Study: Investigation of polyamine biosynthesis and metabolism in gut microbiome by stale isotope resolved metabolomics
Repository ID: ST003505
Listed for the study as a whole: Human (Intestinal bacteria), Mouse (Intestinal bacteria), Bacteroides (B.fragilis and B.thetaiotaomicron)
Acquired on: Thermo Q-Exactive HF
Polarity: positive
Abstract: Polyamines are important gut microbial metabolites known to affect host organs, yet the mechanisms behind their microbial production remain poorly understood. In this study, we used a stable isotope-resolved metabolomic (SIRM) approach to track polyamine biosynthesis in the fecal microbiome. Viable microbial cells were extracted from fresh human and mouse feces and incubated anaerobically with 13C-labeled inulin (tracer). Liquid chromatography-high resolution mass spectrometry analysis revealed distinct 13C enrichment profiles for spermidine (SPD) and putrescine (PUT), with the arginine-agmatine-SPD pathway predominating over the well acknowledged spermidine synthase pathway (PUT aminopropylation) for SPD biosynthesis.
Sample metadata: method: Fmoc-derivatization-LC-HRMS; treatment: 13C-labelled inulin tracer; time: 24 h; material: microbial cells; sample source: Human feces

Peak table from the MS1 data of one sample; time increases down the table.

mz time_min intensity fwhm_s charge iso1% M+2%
433.2115 9.36 6.0e5 5 1 40 -
111.1170 9.36 2.9e6 3 1 9 -
89.0601 9.36 2.5e6 2 - - -
115.1119 9.36 9.4e5 89 - - -
510.3572 9.37 8.2e5 13 1 37 -
130.1989 9.37 7.4e5 5 - - -
131.1647 9.37 6.6e5 4 - - -
426.1095 9.38 8.4e5 7 - - -
130.1509 9.38 5.0e5 4 - - -
86.0969 9.38 2.5e6 2 - - -
344.1638 9.39 9.9e5 6 1 27 -
131.1567 9.39 8.9e5 2 - - -
114.0915 9.40 2.7e6 2 - - -
210.0757 9.40 1.8e6 7 1 14 -
164.0703 9.40 6.2e5 6 1 10 -
104.0497 9.41 2.3e6 4 1 6 -
81.0704 9.41 1.9e6 4 - - -
405.1802 9.41 1.5e6 6 - - -
131.1560 9.41 1.1e6 10 - - -
130.1188 9.41 7.5e5 5 - - -
129.1274 9.41 7.3e5 41 1 15 -
359.1645 9.42 1.6e6 7 1 17 -
101.0964 9.42 1.3e6 14 - - -
453.2376 9.42 7.3e5 6 1 27 -
89.0601 9.43 2.7e6 3 - - -
130.1541 9.44 2.1e6 4 - - -
133.1051 9.45 3.0e6 7 1 5 6
310.1797 9.45 2.8e6 7 1 19 -
399.2272 9.45 2.5e6 9 1 25 -
116.0528 9.45 1.6e6 12 - - -
136.0214 9.45 1.6e6 6 - - -
118.0652 9.45 1.3e6 9 - - -
112.0758 9.45 7.9e5 7 - - -
158.0810 9.45 5.3e5 7 - - -
392.1252 9.45 3.1e6 6 1 24 7
114.0915 9.45 2.8e6 2 - - -
178.0774 9.45 2.2e6 8 - - -
302.2685 9.45 1.5e6 7 1 20 -
80.0500 9.45 1.5e6 7 - - -
385.2115 9.45 8.1e5 8 1 26 -
